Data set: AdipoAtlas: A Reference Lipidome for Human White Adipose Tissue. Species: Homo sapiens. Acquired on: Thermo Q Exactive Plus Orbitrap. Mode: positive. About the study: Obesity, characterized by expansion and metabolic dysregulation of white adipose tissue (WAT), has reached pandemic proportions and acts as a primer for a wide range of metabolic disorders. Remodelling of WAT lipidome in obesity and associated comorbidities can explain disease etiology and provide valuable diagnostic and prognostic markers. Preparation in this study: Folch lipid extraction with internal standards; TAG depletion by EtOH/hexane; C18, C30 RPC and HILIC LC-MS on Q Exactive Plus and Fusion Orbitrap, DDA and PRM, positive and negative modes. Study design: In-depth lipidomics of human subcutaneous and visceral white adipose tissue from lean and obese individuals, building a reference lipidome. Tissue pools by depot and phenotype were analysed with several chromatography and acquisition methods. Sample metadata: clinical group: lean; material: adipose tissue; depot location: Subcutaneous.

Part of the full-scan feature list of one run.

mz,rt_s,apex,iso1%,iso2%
141.000,1273,6.9e6,-,-
891.741,1273,3.1e6,68,-
103.956,1273,2.2e6,-,-
907.715,1275,1.7e6,-,-
214.084,1275,2.1e6,-,-
199.189,1277,1.8e6,-,-
214.095,1277,1.7e6,-,-
149.023,1277,2.6e6,-,-
158.027,1278,2.2e7,7,1
198.185,1279,1.3e7,-,-
945.731,1279,3.3e6,62,23
216.085,1279,1.2e7,-,-
103.132,1279,9.8e6,-,-
141.000,1279,7.1e6,9,-
146.980,1279,4.6e6,-,-
214.085,1279,2.1e6,-,-
144.982,1280,9.4e6,-,-
929.757,1281,5.8e6,61,22
118.087,1281,1.8e6,-,-
149.023,1282,2.4e6,-,-
103.956,1283,2.4e6,-,-
214.084,1284,1.8e6,-,-
198.185,1285,1.3e7,-,-
214.095,1285,1.7e6,-,-
817.667,1286,3.0e6,62,-
125.986,1286,1.7e6,-,-
158.027,1286,2.2e7,-,-
801.693,1286,7.4e6,59,16
141.000,1286,6.6e6,-,-
100.076,1287,3.6e6,-,-
158.027,1288,2.1e7,-,-
796.738,1289,8.6e7,57,16
144.982,1289,8.0e6,-,-
843.683,1289,8.2e6,56,20
523.472,1289,3.4e6,-,-
822.794,1289,2.3e6,40,-
215.089,1290,2.0e6,-,-
827.709,1291,2.0e7,60,16
895.696,1291,1.9e6,49,20
102.128,1292,8.6e7,0,-
